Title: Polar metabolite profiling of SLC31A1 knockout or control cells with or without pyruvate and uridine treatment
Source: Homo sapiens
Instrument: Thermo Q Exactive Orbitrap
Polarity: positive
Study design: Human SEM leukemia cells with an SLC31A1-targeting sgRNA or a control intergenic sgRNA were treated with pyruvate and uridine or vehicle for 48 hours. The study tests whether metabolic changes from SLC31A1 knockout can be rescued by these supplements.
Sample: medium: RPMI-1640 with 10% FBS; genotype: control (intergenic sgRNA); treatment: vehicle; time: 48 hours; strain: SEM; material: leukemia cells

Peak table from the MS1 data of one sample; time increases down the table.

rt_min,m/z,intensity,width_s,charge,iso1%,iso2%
5.18,132.096,6.8e4,13,-,-,-
5.18,413.081,3.9e4,15,-,-,-
5.18,229.043,3.7e4,47,-,-,-
5.21,285.071,8.6e4,28,-,-,-
5.21,304.065,8.1e4,25,-,-,-
5.21,358.123,3.4e4,28,-,-,-
5.21,259.045,3.3e4,18,-,-,-
5.21,212.103,3.2e4,31,-,-,-
5.21,871.935,3.2e4,36,-,-,-
5.21,178.050,3.0e4,21,-,-,-
5.23,697.014,1.3e5,22,-,-,-
5.23,242.066,7.9e4,31,-,-,-
5.23,535.091,4.4e4,10,-,-,-
5.23,526.022,4.1e4,18,-,-,-
5.23,378.102,3.2e4,12,-,-,-
5.23,181.090,2.7e4,18,-,-,-
5.23,185.088,2.5e4,7,-,-,-
5.26,438.059,2.3e5,24,1,22,-
5.26,146.980,2.1e5,105,-,-,-
5.26,164.055,1.2e5,28,-,-,-
5.26,477.949,7.7e4,15,-,-,-
5.26,169.973,5.6e4,72,-,-,-
5.26,355.064,4.4e4,27,-,-,-
5.26,241.082,4.0e4,25,-,-,-
5.26,403.304,3.7e4,49,-,-,-
5.26,287.123,3.5e4,18,-,-,-
5.26,230.027,2.8e4,27,-,-,-
5.28,86.060,2.5e5,40,-,-,-
5.28,163.071,2.1e5,24,-,-,-
5.28,271.038,1.3e5,22,-,-,-
5.28,869.937,1.2e5,37,-,-,-
5.28,132.097,1.1e5,12,-,-,-
5.28,149.064,8.0e4,77,-,-,-
5.28,200.055,6.2e4,52,-,-,-
5.28,132.109,4.7e4,7,-,-,-
5.28,214.032,4.5e4,41,-,-,-
5.28,132.062,4.5e4,16,-,-,-
5.28,259.092,4.4e4,18,-,-,-
5.28,174.112,3.6e4,36,-,-,-
5.28,136.076,3.6e4,24,-,-,-
5.28,243.050,3.3e4,7,-,-,-
5.28,277.200,2.6e4,10,-,-,-
5.30,138.116,3.6e5,46,-,-,-
5.30,337.030,2.1e5,62,-,-,-
5.30,209.092,1.1e5,22,-,-,-
5.30,287.087,8.7e4,33,-,-,-
5.30,315.174,3.9e4,16,-,-,-
5.30,142.086,2.7e4,27,-,-,-
5.30,215.074,2.6e4,15,-,-,-
5.33,173.128,1.5e5,19,-,-,-
5.33,491.982,1.3e5,47,-,-,-
5.33,459.069,1.1e5,41,-,-,-
5.33,528.074,9.3e4,19,-,-,-
5.33,285.107,7.1e4,34,-,-,-
5.33,108.044,4.3e4,101,-,-,-
5.33,506.113,3.5e4,15,-,-,-
5.33,230.175,2.9e4,53,-,-,-
5.33,326.253,2.8e4,13,-,-,-
5.35,206.102,2.2e5,28,-,-,-
5.35,215.055,1.5e5,34,-,-,-
5.35,367.004,5.2e4,41,-,-,-
5.35,174.057,5.0e4,38,-,-,-
5.35,90.547,4.7e4,47,-,-,-
5.35,76.076,3.9e4,15,-,-,-
5.35,216.123,3.9e4,53,-,-,-
5.35,251.102,3.6e4,28,-,-,-
5.35,230.248,3.2e4,12,-,-,-
5.38,127.061,3.2e5,19,-,-,-
5.38,182.067,8.6e4,19,-,-,-
5.38,261.060,4.3e4,30,-,-,-
5.38,198.076,4.1e4,50,-,-,-
5.38,198.055,4.0e4,93,-,-,-
5.38,172.097,3.8e4,52,-,-,-
5.38,207.018,3.4e4,22,-,-,-
5.38,629.991,3.3e4,12,-,-,-
5.38,271.093,3.0e4,15,-,-,-
5.38,332.097,2.9e4,13,-,-,-
5.38,136.112,2.9e4,13,-,-,-
5.40,362.079,9.6e4,58,-,-,-
5.40,256.093,8.9e4,27,-,-,-
5.40,323.086,6.4e4,27,-,-,-
5.40,431.035,4.3e4,19,-,-,-
5.40,274.092,4.2e4,96,-,-,-
5.40,197.045,4.1e4,30,-,-,-
5.40,351.081,3.7e4,12,-,-,-
5.40,187.080,3.5e4,19,-,-,-
5.40,251.047,3.0e4,55,-,-,-
5.40,139.039,2.7e4,10,-,-,-
5.43,366.074,1.6e5,27,1,19,-
5.43,158.045,1.3e5,21,-,-,-
5.43,190.082,4.1e4,24,-,-,-
5.43,385.087,2.6e4,9,-,-,-
5.45,316.101,8.4e4,44,-,-,-
5.45,289.072,7.8e4,30,-,-,-
5.45,207.124,3.4e4,16,-,-,-
5.45,207.061,3.3e4,6,-,-,-
5.45,150.027,3.2e4,120,-,-,-
5.45,313.175,2.8e4,12,-,-,-
5.48,112.051,9.7e4,16,-,-,-
5.48,205.118,5.2e4,59,-,-,-
5.48,311.179,4.3e4,24,-,-,-
5.48,228.232,3.4e4,19,-,-,-
5.48,482.404,3.2e4,84,-,-,-
5.48,103.955,3.2e4,27,-,-,-
5.48,209.045,2.8e4,6,-,-,-
5.50,315.118,1.4e5,56,-,-,-
5.50,371.314,3.7e4,18,-,-,-
5.53,288.107,5.8e4,63,-,-,-
5.53,197.056,2.9e4,9,-,-,-
5.53,126.074,2.6e4,9,-,-,-
5.55,217.118,1.3e5,18,-,-,-
5.55,361.123,1.3e5,35,-,-,-
5.55,130.086,1.1e5,30,-,-,-
5.55,205.090,7.3e4,38,-,-,-
5.55,240.142,5.3e4,83,-,-,-
5.55,870.939,4.5e4,61,-,-,-
5.55,152.057,2.9e4,12,-,-,-
5.58,286.091,1.2e5,55,-,-,-
5.58,347.096,9.2e4,52,-,-,-
5.58,136.022,6.5e4,149,-,-,-
5.58,296.097,4.9e4,37,-,-,-
5.58,287.123,3.6e4,25,-,-,-
5.60,118.090,1.2e5,13,-,-,-
5.60,130.061,1.2e5,59,-,-,-
5.60,127.073,7.6e4,18,-,-,-
5.60,157.049,7.1e4,32,-,-,-
5.60,679.004,4.5e4,25,-,-,-
5.60,326.253,4.2e4,10,-,-,-
5.60,140.034,4.0e4,28,-,-,-
5.60,182.190,3.6e4,50,-,-,-
5.60,254.012,3.5e4,16,-,-,-
5.63,131.082,2.7e5,49,-,-,-
5.63,106.086,1.4e5,21,-,-,-
5.63,203.055,1.3e5,55,-,-,-
5.63,318.117,6.2e4,49,-,-,-
5.63,132.142,6.1e4,43,-,-,-
5.63,259.092,5.6e4,27,-,-,-
5.63,233.113,5.4e4,66,-,-,-
5.63,292.113,5.2e4,56,-,-,-
5.63,277.091,4.6e4,27,-,-,-
5.63,221.092,3.9e4,12,-,-,-
5.63,243.098,3.7e4,16,-,-,-
5.63,340.113,3.6e4,46,-,-,-
5.63,227.055,3.4e4,18,-,-,-
5.63,301.102,3.0e4,10,-,-,-
5.63,123.040,2.7e4,19,-,-,-
5.65,162.076,2.9e5,32,-,-,-
5.65,173.056,2.2e5,34,-,-,-
5.65,180.145,1.0e5,24,-,-,-
5.65,305.102,8.9e4,19,-,-,-
5.65,417.019,5.8e4,35,-,-,-
5.65,187.096,5.7e4,44,-,-,-
5.65,91.107,5.0e4,44,-,-,-
5.65,250.988,4.9e4,75,-,-,-
5.65,277.200,4.3e4,10,-,-,-
5.65,160.097,3.9e4,49,-,-,-
5.65,263.095,3.5e4,21,-,-,-
5.67,306.098,2.8e5,19,1,19,-
5.67,134.106,1.1e5,19,-,-,-
5.67,89.997,7.5e4,21,-,-,-
5.67,560.043,6.7e4,24,-,-,-
5.67,136.039,4.9e4,35,-,-,-
5.67,681.476,4.6e4,15,-,-,-
5.67,246.097,3.9e4,49,-,-,-
5.67,209.044,3.7e4,10,-,-,-
5.67,172.097,3.3e4,15,-,-,-
5.67,159.185,2.6e4,9,-,-,-
5.70,176.139,3.6e5,22,-,-,-
5.70,118.091,1.8e5,19,-,-,-
5.70,118.052,7.7e4,19,-,-,-
5.70,139.113,6.7e4,40,-,-,-
5.70,135.055,5.0e4,47,-,-,-
5.70,203.175,4.1e4,50,-,-,-
5.70,156.029,3.8e4,49,-,-,-
5.70,157.170,3.6e4,18,-,-,-
5.70,94.065,3.5e4,65,-,-,-
5.72,203.099,5.8e4,19,-,-,-
5.72,139.125,5.7e4,15,-,-,-
5.72,140.071,3.7e4,50,-,-,-
5.75,132.106,8.2e4,28,-,-,-
5.75,154.074,7.4e4,25,-,-,-
5.75,300.064,6.7e4,65,-,-,-
5.75,329.086,4.6e4,53,-,-,-
5.75,269.113,4.4e4,18,-,-,-
5.75,110.060,4.4e4,56,-,-,-
5.75,132.109,4.2e4,24,-,-,-
5.75,762.587,3.8e4,18,-,-,-
5.75,185.045,3.6e4,32,-,-,-
5.75,813.678,3.6e4,38,-,-,-
5.75,270.103,3.5e4,12,-,-,-
5.77,124.063,1.3e5,55,-,-,-
5.77,132.097,1.2e5,43,-,-,-
5.77,206.066,1.1e5,47,-,-,-
5.77,197.092,1.1e5,25,-,-,-
5.77,154.097,6.6e4,34,-,-,-
5.77,288.088,6.4e4,19,-,-,-
5.77,138.122,6.0e4,25,-,-,-
5.77,141.123,6.0e4,38,-,-,-
5.77,132.061,5.1e4,25,-,-,-
5.77,290.269,5.1e4,74,-,-,-
5.77,211.169,4.8e4,96,-,-,-
5.80,289.091,2.4e5,22,1,17,-
5.80,127.039,2.3e5,22,-,-,-
5.80,253.082,1.6e5,24,-,-,-
5.80,247.166,1.5e5,175,-,-,-
5.80,390.119,1.2e5,43,-,-,-
5.80,115.050,6.6e4,31,-,-,-
5.80,913.007,6.0e4,16,-,-,-
5.80,169.061,5.1e4,72,-,-,-
5.80,227.139,4.5e4,52,-,-,-
5.80,389.122,4.3e4,9,-,-,-
5.80,166.050,4.2e4,18,-,-,-
5.80,445.960,3.0e4,9,-,-,-
5.82,225.087,1.9e5,24,-,-,-
5.82,102.082,8.9e4,18,-,-,-
5.82,175.107,6.5e4,16,-,-,-
5.82,147.055,4.9e4,115,-,-,-
5.82,240.050,4.0e4,25,-,-,-
5.82,319.081,3.8e4,31,-,-,-
5.82,141.139,3.7e4,16,-,-,-
5.82,162.009,3.7e4,21,-,-,-
5.85,190.071,1.3e5,38,-,-,-
5.85,275.069,8.3e4,24,-,-,-
5.85,198.149,6.8e4,18,-,-,-
5.85,224.076,5.5e4,31,-,-,-
5.85,235.081,4.8e4,29,-,-,-
5.85,400.253,4.3e4,19,-,-,-
5.85,371.314,4.3e4,21,-,-,-
5.85,228.232,3.4e4,13,-,-,-
5.85,142.123,3.2e4,9,-,-,-
5.87,320.077,1.6e5,38,-,-,-
5.87,118.091,8.8e4,28,-,-,-
5.87,131.162,5.0e4,12,-,-,-
5.87,205.107,4.9e4,13,-,-,-
5.87,164.067,4.4e4,55,-,-,-
5.87,128.034,4.1e4,62,-,-,-
5.87,90.547,3.9e4,18,-,-,-
5.87,403.304,2.8e4,16,-,-,-
5.89,102.051,1.3e5,16,-,-,-
5.89,147.076,6.6e4,84,-,-,-
5.89,210.061,6.0e4,47,-,-,-
5.89,131.034,4.8e4,15,-,-,-
5.89,186.089,4.5e4,47,-,-,-
5.89,787.597,3.9e4,10,-,-,-
5.89,170.045,3.5e4,66,-,-,-
5.89,226.090,3.0e4,9,-,-,-
5.92,120.061,1.4e5,38,-,-,-
5.92,134.118,1.2e5,26,-,-,-
5.92,113.071,9.9e4,57,-,-,-
5.92,408.112,7.6e4,43,-,-,-
5.92,96.044,6.4e4,135,-,-,-
5.92,498.027,4.8e4,41,-,-,-
5.92,103.039,4.4e4,24,-,-,-
5.92,192.138,4.4e4,19,-,-,-
5.92,352.320,4.3e4,34,-,-,-
5.92,237.196,3.8e4,19,-,-,-
5.92,251.047,3.6e4,16,-,-,-
5.94,102.051,1.7e5,24,-,-,-
5.94,912.004,1.0e5,29,-,-,-
5.94,113.023,6.8e4,28,-,-,-
5.94,457.303,5.4e4,80,-,-,-
5.94,204.100,4.0e4,19,-,-,-
5.94,85.048,3.4e4,24,-,-,-
5.97,232.154,1.7e5,22,-,-,-
5.97,160.060,1.5e5,40,-,-,-
5.97,161.092,1.3e5,37,-,-,-
5.97,319.065,1.1e5,46,-,-,-
5.97,120.071,6.3e4,35,-,-,-
5.97,124.022,4.5e4,34,-,-,-
5.97,245.194,4.2e4,16,-,-,-
5.97,115.123,3.3e4,16,-,-,-
5.99,159.092,8.9e4,22,-,-,-
5.99,144.081,7.0e4,24,-,-,-
5.99,79.029,5.5e4,168,-,-,-
5.99,452.321,5.3e4,225,-,-,-
5.99,170.060,4.3e4,21,-,-,-
5.99,80.049,4.2e4,49,-,-,-
5.99,182.190,3.9e4,21,-,-,-
5.99,207.124,3.8e4,50,-,-,-
5.99,263.095,3.4e4,15,-,-,-
5.99,174.112,3.3e4,31,-,-,-
5.99,126.074,2.8e4,12,-,-,-
6.02,270.120,1.3e5,21,-,-,-
6.02,175.090,6.1e4,72,-,-,-
6.02,518.034,4.5e4,44,-,-,-
6.02,158.076,4.5e4,24,-,-,-
6.02,263.070,3.9e4,21,-,-,-
6.02,142.123,3.8e4,18,-,-,-
6.02,136.112,3.4e4,31,-,-,-
6.02,172.097,3.2e4,9,-,-,-
6.02,212.090,3.1e4,16,-,-,-
6.02,248.170,3.1e4,16,-,-,-
6.04,272.135,1.4e5,18,-,-,-
6.04,461.358,1.0e5,126,-,-,-
6.04,85.028,7.9e4,53,-,-,-
6.04,132.081,5.8e4,25,-,-,-
6.04,179.064,4.4e4,53,-,-,-
6.04,209.092,4.1e4,9,-,-,-
6.04,151.058,4.0e4,13,-,-,-
6.07,250.109,1.5e5,16,-,-,-
6.07,146.060,1.1e5,28,-,-,-
6.07,185.165,7.4e4,37,-,-,-
6.07,229.099,7.3e4,26,-,-,-
6.07,338.088,6.2e4,37,-,-,-
6.07,311.179,4.8e4,61,-,-,-
6.07,277.102,4.5e4,24,-,-,-
6.07,90.547,4.3e4,22,-,-,-
6.07,110.060,4.1e4,43,-,-,-
6.07,99.055,3.6e4,58,-,-,-
6.09,158.068,3.7e5,25,-,-,-
6.09,152.054,2.6e5,24,-,-,-
6.09,121.063,9.2e4,38,-,-,-
6.09,102.028,8.9e4,19,-,-,-
6.09,155.075,8.9e4,16,-,-,-
6.09,120.030,7.5e4,38,-,-,-
6.09,256.175,4.6e4,50,-,-,-
6.09,107.065,4.5e4,16,-,-,-
6.09,154.044,4.4e4,102,-,-,-
6.09,287.123,4.2e4,12,-,-,-
6.09,294.054,3.4e4,50,-,-,-
6.09,135.055,3.3e4,27,-,-,-
6.09,136.039,3.2e4,42,-,-,-
6.12,157.071,8.6e4,18,-,-,-
6.12,345.086,5.5e4,72,-,-,-
6.12,180.032,4.7e4,40,-,-,-
6.12,160.097,4.3e4,62,-,-,-
6.12,227.139,3.1e4,10,-,-,-
6.12,259.092,3.1e4,15,-,-,-
6.14,109.063,3.7e5,19,-,-,-
6.14,155.069,3.6e5,24,-,-,-
6.14,100.112,3.4e5,109,-,-,-
6.14,102.058,2.2e5,12,-,-,-
6.14,74.060,2.2e5,40,-,-,-
6.14,102.052,1.8e5,19,-,-,-
6.14,140.044,1.2e5,24,-,-,-
6.14,120.062,1.2e5,21,-,-,-
6.14,103.052,1.1e5,31,-,-,-
6.14,247.109,1.1e5,24,-,-,-
6.14,102.083,9.2e4,30,-,-,-
6.14,836.906,7.6e4,32,1,48,-
6.14,452.928,6.8e4,24,-,-,-
6.14,319.093,5.7e4,40,-,-,-
6.14,846.895,5.0e4,27,-,-,-
6.14,151.087,4.6e4,55,-,-,-
6.14,393.289,4.2e4,78,-,-,-
6.14,482.904,3.4e4,9,-,-,-
6.14,187.079,3.3e4,16,-,-,-
6.16,576.002,1.5e5,55,1,28,-
6.16,466.906,1.5e5,19,-,-,-
6.16,137.045,1.5e5,22,-,-,-
6.16,156.067,9.4e4,12,-,-,-
6.16,120.101,6.7e4,34,-,-,-
6.16,152.016,5.5e4,72,-,-,-
6.16,234.133,4.2e4,26,-,-,-
6.16,139.080,3.6e4,28,-,-,-
6.16,209.154,2.9e4,25,-,-,-
6.21,477.949,1.1e5,18,-,-,-
6.21,197.056,5.9e4,52,-,-,-
6.21,198.043,4.8e4,55,-,-,-
6.21,313.175,3.2e4,16,-,-,-
6.21,162.055,2.7e4,18,-,-,-
6.24,233.085,7.1e4,43,-,-,-
6.24,410.939,5.7e4,32,-,-,-
6.24,259.081,3.3e4,22,-,-,-
6.24,193.143,3.0e4,28,-,-,-
6.26,268.104,7.6e4,30,-,-,-
6.26,102.060,3.5e4,15,-,-,-
6.26,818.925,3.3e4,33,-,-,-
6.26,75.055,3.1e4,12,-,-,-
6.29,182.067,1.9e5,16,-,-,-
6.29,157.071,4.7e4,10,-,-,-
6.29,149.060,3.5e4,33,-,-,-
6.29,211.071,3.1e4,40,-,-,-
6.29,198.062,2.8e4,9,-,-,-
6.29,261.108,2.7e4,24,-,-,-
6.31,102.059,1.2e5,19,-,-,-
6.31,245.194,2.5e4,19,-,-,-
6.34,491.983,9.5e4,30,-,-,-
6.34,215.074,5.1e4,24,-,-,-
6.34,90.547,4.5e4,22,-,-,-
6.34,89.996,4.3e4,9,-,-,-
6.34,413.976,3.1e4,21,-,-,-
6.34,350.001,2.6e4,21,-,-,-
6.36,102.128,1.7e5,39,-,-,-
6.36,352.013,3.3e4,28,-,-,-
6.36,353.005,3.3e4,16,-,-,-
6.36,289.072,2.6e4,19,-,-,-
6.36,277.200,2.6e4,25,-,-,-
6.39,178.123,2.3e5,41,1,16,-
6.39,146.045,1.1e5,24,-,-,-
6.39,152.057,1.1e5,18,-,-,-
6.39,201.051,3.5e4,16,-,-,-
6.39,296.097,3.2e4,13,-,-,-
6.39,187.096,2.9e4,18,-,-,-
6.39,270.103,2.5e4,19,-,-,-
6.41,168.011,2.1e5,39,-,-,-
6.41,286.139,1.3e5,12,-,-,-
6.41,162.113,9.1e4,21,-,-,-
6.41,118.123,7.0e4,18,-,-,-
6.41,870.940,3.2e4,22,-,-,-
